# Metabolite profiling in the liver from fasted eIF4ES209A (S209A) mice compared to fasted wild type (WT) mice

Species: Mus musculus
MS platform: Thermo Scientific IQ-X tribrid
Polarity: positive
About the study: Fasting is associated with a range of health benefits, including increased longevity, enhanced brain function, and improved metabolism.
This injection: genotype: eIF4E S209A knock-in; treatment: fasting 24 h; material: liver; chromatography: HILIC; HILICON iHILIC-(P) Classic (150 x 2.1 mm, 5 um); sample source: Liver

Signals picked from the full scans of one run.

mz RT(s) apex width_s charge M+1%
208.170 545 2.0e5 258 - -
895.460 545 1.9e5 11 - -
207.124 545 1.9e5 90 - -
895.863 545 1.6e5 8 - -
318.130 545 1.5e5 17 - -
125.071 545 1.5e5 86 - -
194.154 545 1.5e5 25 - -
99.055 545 1.4e5 25 - -
250.119 545 1.3e5 61 - -
128.071 545 1.3e5 24 - -
346.042 545 1.2e5 11 - -
814.512 545 1.2e5 11 - -
212.165 545 1.2e5 69 - -
250.051 545 1.1e5 13 - -
814.601 545 1.1e5 6 - -
111.092 545 1.1e5 27 - -
519.179 545 1.1e5 8 - -
365.208 545 1.0e5 66 - -
170.092 545 9.9e4 17 - -
895.159 545 9.6e4 8 2 165
895.961 545 9.4e4 9 - -
198.124 545 9.2e4 14 - -
194.118 545 9.2e4 22 - -
746.385 545 9.0e4 6 - -
400.245 545 8.9e4 27 - -
746.469 545 8.8e4 11 - -
233.915 545 8.3e4 24 - -
228.134 545 8.2e4 6 - -
288.254 545 8.0e4 58 - -
383.218 545 7.9e4 8 - -
310.202 545 7.8e4 61 - -
257.150 545 7.8e4 63 - -
241.155 545 7.7e4 21 - -
213.123 545 7.5e4 9 - -
103.956 545 7.5e4 90 - -
370.247 545 7.3e4 6 - -
784.943 545 7.2e4 9 2 128
76.076 545 6.9e4 8 - -
423.183 545 6.8e4 11 - -
746.219 545 6.8e4 8 - -
231.134 545 6.4e4 8 - -
348.111 545 6.2e4 8 - -
813.782 545 6.1e4 6 - -
380.113 545 6.1e4 8 - -
131.118 545 5.9e4 24 - -
186.124 545 5.7e4 61 - -
290.087 545 5.5e4 8 - -
109.076 545 5.1e4 82 - -
758.569 545 5.1e4 8 - -
689.203 545 5.0e4 9 - -
279.159 545 5.0e4 90 - -
127.073 545 4.7e4 27 - -
84.081 545 4.7e4 16 - -
127.050 545 4.6e4 63 - -
228.232 545 4.5e4 100 - -
132.066 545 4.4e4 84 - -
145.986 545 4.2e4 83 - -
309.166 545 4.2e4 24 - -
200.184 545 3.9e4 64 - -
179.064 545 3.6e4 13 - -
194.102 545 3.6e4 25 - -
210.097 545 3.4e4 9 - -
209.165 545 3.3e4 19 - -
147.113 545 3.2e4 13 - -
154.086 545 2.9e4 22 - -
105.954 545 2.8e4 78 - -
152.071 545 2.6e4 27 - -
113.035 545 2.5e4 52 - -
784.691 545 2.4e4 13 - -
226.180 547 3.2e5 24 1 17
237.016 547 2.7e5 8 - -
814.147 547 2.7e5 9 - -
291.155 547 2.3e5 8 - -
190.107 547 2.3e5 66 - -
895.260 547 2.2e5 6 2 56
273.037 547 1.9e5 8 - -
895.560 547 1.9e5 9 - -
253.118 547 1.8e5 6 - -
169.134 547 1.3e5 27 - -
313.030 547 1.2e5 6 - -
994.732 547 1.0e5 6 - -
146.081 547 8.9e4 197 - -
813.874 547 8.3e4 14 - -
130.086 547 7.4e4 11 - -
313.176 547 7.1e4 8 - -
140.995 547 6.3e4 6 - -
83.085 547 6.1e4 9 - -
333.169 547 5.5e4 9 - -
145.134 547 5.5e4 30 - -
149.023 547 5.5e4 78 - -
994.621 547 5.4e4 5 3 200
139.123 547 5.4e4 19 - -
235.913 547 5.2e4 81 - -
226.144 547 5.1e4 67 - -
302.054 547 5.1e4 6 - -
232.118 547 4.5e4 9 - -
200.128 547 4.5e4 8 - -
174.128 547 4.4e4 42 - -
895.059 547 4.0e4 11 - -
117.102 547 3.9e4 22 - -
746.136 547 3.7e4 11 2 83
228.123 547 3.5e4 6 - -
143.082 547 3.5e4 87 - -
243.026 547 3.4e4 8 - -
292.103 547 3.4e4 6 - -
224.128 547 3.3e4 69 - -
308.186 547 3.0e4 6 - -
139.050 547 3.0e4 86 - -
325.213 547 3.0e4 24 - -
87.092 547 2.8e4 13 - -
193.134 547 2.7e4 80 - -
255.101 548 2.5e5 9 - -
746.553 548 3.5e4 17 - -
334.095 548 2.8e4 11 - -
279.686 552 2.0e5 11 - -
870.530 552 1.8e5 15 - -
103.828 552 1.5e5 6 - -
589.044 553 3.3e5 11 - -
567.062 553 1.8e5 8 - -
214.048 553 1.4e5 14 - -
97.028 553 1.2e5 8 - -
307.033 553 6.8e4 8 - -
104.171 555 7.0e4 11 - -
88.076 556 2.8e5 72 - -
103.828 556 2.3e5 8 - -
104.387 556 1.9e5 12 - -
104.120 558 1.6e5 12 - -
104.042 558 1.3e5 11 - -
148.114 558 1.3e5 11 - -
104.089 558 1.1e5 9 - -
105.114 559 3.6e5 9 - -
104.124 559 1.1e5 12 - -
104.098 561 2.0e5 14 - -
402.022 561 6.0e4 6 - -
386.048 562 3.3e5 9 - -
309.166 562 3.0e5 8 - -
394.194 562 1.2e5 6 - -
559.158 562 1.1e5 19 - -
352.106 562 1.1e5 8 - -
179.049 562 4.1e4 60 - -
131.118 565 7.9e4 19 - -
904.087 565 7.8e4 8 - -
270.064 565 7.5e4 9 - -
519.179 565 6.6e4 34 - -
903.971 565 6.5e4 13 - -
979.008 565 3.8e4 9 - -
227.223 567 7.1e4 17 - -
243.074 569 3.1e4 11 - -
347.168 569 2.9e4 6 - -
122.071 570 2.4e5 14 1 7
144.048 570 7.1e4 14 - -
375.115 570 6.3e4 8 - -
170.092 570 5.4e4 85 - -
261.037 570 4.0e4 9 - -
205.118 570 3.5e4 9 - -
225.016 570 3.2e4 6 - -
654.186 572 3.8e5 9 1 29
870.381 572 5.0e4 33 - -
127.039 572 3.6e4 8 - -
304.162 572 3.4e4 6 - -
328.596 573 5.1e4 6 - -
940.173 573 3.9e4 16 - -
394.092 573 2.6e4 8 - -
277.103 575 6.9e4 8 - -
230.096 575 3.8e4 36 - -
783.678 575 3.6e4 11 - -
870.271 575 3.0e4 19 3 113
207.124 576 1.7e5 156 1 11
570.999 576 6.7e4 9 - -
290.099 576 5.7e4 11 - -
334.125 576 5.5e4 8 - -
940.092 576 4.5e4 14 - -
627.949 576 4.3e4 9 - -
148.097 576 3.9e4 17 - -
347.150 576 3.4e4 8 - -
319.162 576 3.3e4 9 - -
333.085 576 3.3e4 8 - -
132.066 576 3.1e4 90 - -
139.018 576 3.0e4 27 - -
551.955 576 2.6e4 8 - -
142.086 576 2.6e4 20 - -
231.124 576 2.5e4 102 - -
160.097 578 1.1e5 110 - -
132.077 578 8.0e4 39 - -
308.082 578 7.0e4 6 - -
903.897 578 5.8e4 8 - -
319.114 578 5.0e4 9 - -
189.114 578 5.0e4 151 - -
263.088 578 4.8e4 9 - -
289.177 578 4.2e4 91 - -
353.220 578 3.5e4 82 - -
978.969 578 3.5e4 20 - -
137.059 578 3.5e4 16 - -
139.123 578 3.2e4 104 - -
233.125 580 1.3e5 9 - -
110.071 580 7.1e4 93 - -
276.108 580 2.4e4 6 - -
192.050 581 3.2e5 8 - -
116.107 581 2.4e5 13 - -
260.197 581 1.8e5 11 1 14
484.277 581 1.7e5 11 1 26
428.037 581 1.1e5 13 - -
810.530 581 4.7e4 19 - -
189.135 581 4.5e4 16 - -
88.112 583 9.7e4 110 - -
839.440 583 8.5e4 9 - -
870.531 583 7.2e4 33 - -
212.105 583 7.1e4 25 - -
212.111 583 3.7e4 72 - -
810.634 583 3.7e4 14 - -
940.291 583 3.4e4 11 - -
292.114 584 1.9e5 9 - -
766.064 584 9.8e4 9 1 29
262.140 584 8.0e4 9 - -
82.675 584 5.2e4 9 - -
249.072 584 4.3e4 8 - -
622.035 584 3.6e4 8 - -
82.677 584 3.6e4 6 - -
258.663 584 3.4e4 13 - -
340.082 586 1.4e5 8 - -
205.155 586 8.7e4 11 - -
372.546 586 8.5e4 9 - -
234.088 586 7.9e4 14 - -
940.053 586 7.3e4 47 - -
290.146 586 7.1e4 9 - -
870.680 586 6.5e4 13 - -
273.148 586 6.3e4 14 - -
870.494 586 6.0e4 14 - -
903.821 586 5.6e4 11 - -
979.136 586 4.4e4 22 - -
681.213 586 3.2e4 13 - -
307.125 586 3.0e4 6 - -
123.059 586 2.9e4 11 - -
323.145 586 2.6e4 6 - -
655.171 587 1.5e5 8 1 28
904.014 587 9.7e4 19 - -
839.585 587 5.2e4 16 - -
783.578 587 5.2e4 22 - -
783.512 587 4.9e4 16 - -
261.037 587 4.5e4 6 - -
238.038 587 4.1e4 6 - -
444.271 587 3.8e4 14 - -
270.148 587 3.8e4 35 - -
134.118 587 3.7e4 11 - -
347.103 587 2.4e4 8 - -
76.076 589 9.7e4 14 - -
783.612 589 5.2e4 20 - -
676.043 589 4.7e4 8 - -
404.026 589 3.4e4 6 - -
758.568 589 3.3e4 36 - -
196.081 589 3.0e4 33 - -
681.070 589 2.7e4 9 - -
86.096 591 1.2e5 17 - -
370.099 591 9.5e4 9 - -
177.039 591 9.2e4 9 - -
904.052 591 6.6e4 30 - -
375.054 591 4.6e4 6 - -
144.066 591 4.0e4 79 - -
353.072 591 3.5e4 6 - -
870.458 592 5.7e4 11 - -
839.620 592 3.9e4 11 - -
330.073 592 2.6e4 28 - -
185.092 592 2.4e4 52 - -
667.084 594 1.4e5 9 1 22
101.071 594 1.3e5 153 - -
134.045 594 1.2e5 9 - -
291.083 594 1.2e5 6 - -
810.601 594 7.5e4 9 - -
903.780 594 6.9e4 19 - -
142.939 594 5.7e4 6 - -
940.012 594 5.2e4 13 - -
423.184 594 4.6e4 33 - -
271.167 594 3.9e4 101 - -
108.056 594 3.8e4 38 - -
157.097 594 2.9e4 104 - -
190.108 595 2.0e5 93 - -
239.139 595 1.8e5 99 - -
209.096 595 1.6e5 6 - -
444.032 595 1.5e5 8 - -
227.116 595 1.3e5 13 - -
194.154 595 1.2e5 106 - -
125.071 595 1.1e5 158 - -
870.419 595 1.0e5 5 - -
310.202 595 9.3e4 28 - -
810.494 595 7.8e4 17 - -
590.090 595 7.7e4 8 - -
839.512 595 6.3e4 8 - -
979.094 595 4.8e4 13 - -
123.057 595 4.2e4 30 - -
939.892 595 4.0e4 6 - -
309.130 595 3.7e4 36 - -
297.160 595 3.2e4 85 - -
204.087 595 2.9e4 36 - -
292.103 597 3.2e5 8 - -
247.094 597 1.2e5 58 - -
870.643 597 1.1e5 11 - -
102.128 597 9.6e4 106 - -
903.973 597 9.3e4 11 - -
400.245 597 9.1e4 17 1 20
365.208 597 8.9e4 69 1 24
383.219 597 8.4e4 17 - -
903.859 597 8.0e4 9 - -
162.113 597 6.9e4 106 - -
288.254 597 6.1e4 80 - -
313.176 597 5.8e4 76 - -
233.915 597 5.3e4 41 - -
107.053 597 5.0e4 11 - -
940.213 597 4.9e4 9 - -
312.193 597 4.7e4 106 - -
733.107 597 4.1e4 5 - -
204.123 597 3.7e4 17 - -
397.166 597 3.3e4 9 - -
298.097 597 3.2e4 36 - -
218.139 597 2.7e4 96 - -
470.144 597 2.6e4 11 - -
232.119 597 2.4e4 39 - -
709.792 598 2.2e5 11 - -
710.079 598 2.1e5 11 - -
711.127 598 2.1e5 8 1 23
669.080 598 1.6e5 11 1 30
710.365 598 1.2e5 14 - -
828.090 598 1.1e5 9 3 86
484.117 598 1.0e5 9 - -
621.195 598 9.2e4 9 2 78
839.403 598 9.1e4 8 - -
839.584 598 8.9e4 6 - -
194.118 598 8.8e4 76 - -
621.570 598 8.5e4 8 - -
621.445 598 8.5e4 11 - -
827.923 598 7.8e4 11 3 163
709.650 598 7.8e4 9 1 41
979.054 598 7.5e4 11 - -
621.319 598 6.6e4 11 - -
277.103 598 5.6e4 8 - -
979.300 598 5.4e4 14 - -
674.074 598 5.1e4 9 - -
940.133 598 4.9e4 20 - -
153.288 598 4.5e4 8 - -
839.296 598 4.3e4 14 - -
224.128 598 4.2e4 98 - -
565.138 598 4.0e4 8 - -
154.086 598 3.5e4 63 - -
260.186 598 3.1e4 60 - -
827.756 598 3.1e4 19 - -
123.079 598 2.6e4 118 - -
225.196 598 2.4e4 13 - -
104.072 598 2.4e4 19 - -
709.936 600 2.4e5 11 - -
710.222 600 1.6e5 13 - -
613.101 600 5.2e4 8 - -
613.113 600 5.0e4 8 - -
568.138 600 4.1e4 9 - -
263.088 602 6.0e4 11 - -
710.508 602 5.8e4 11 - -
292.202 602 3.6e4 14 - -
249.072 603 4.3e4 8 - -
245.077 603 3.3e4 6 - -
635.141 605 1.6e5 16 1 26
556.138 605 1.4e5 9 1 23
408.235 605 7.0e4 14 - -
355.020 605 3.5e4 8 - -
399.145 605 2.5e4 14 - -
839.619 605 2.4e4 8 - -
195.615 606 9.2e4 14 2 20
221.150 606 6.3e4 10 - -
904.090 606 4.6e4 11 - -
397.103 606 4.2e4 11 - -
746.099 609 1.4e5 9 1 26
112.087 611 3.9e5 63 1 5
338.031 611 1.8e5 8 - -
72.081 611 1.1e5 14 - -
775.213 611 1.0e5 9 1 39
206.140 611 8.0e4 143 - -
870.716 611 5.5e4 24 - -
248.077 611 5.2e4 8 - -
810.702 611 5.1e4 9 - -
979.179 611 5.1e4 13 - -
903.935 611 4.6e4 25 - -
388.111 611 3.3e4 6 - -
375.225 613 3.3e5 8 1 15
188.116 613 2.8e5 9 2 18
870.457 613 1.2e5 11 - -
147.113 613 8.1e4 17 - -
508.004 613 7.5e4 11 - -
212.107 613 7.0e4 66 - -
783.545 613 6.7e4 11 - -
257.150 613 6.7e4 104 - -
758.431 613 4.7e4 11 - -
839.653 613 4.5e4 14 - -
283.602 613 3.7e4 9 - -
979.011 613 3.5e4 21 - -
903.703 613 2.4e4 16 - -
870.567 614 1.0e5 14 - -
537.100 614 6.8e4 8 - -
810.564 614 6.0e4 21 - -
839.369 614 4.7e4 14 - -
256.031 614 4.6e4 8 - -
325.213 614 3.4e4 71 - -
548.085 614 3.0e4 6 - -
566.195 614 2.8e4 6 - -
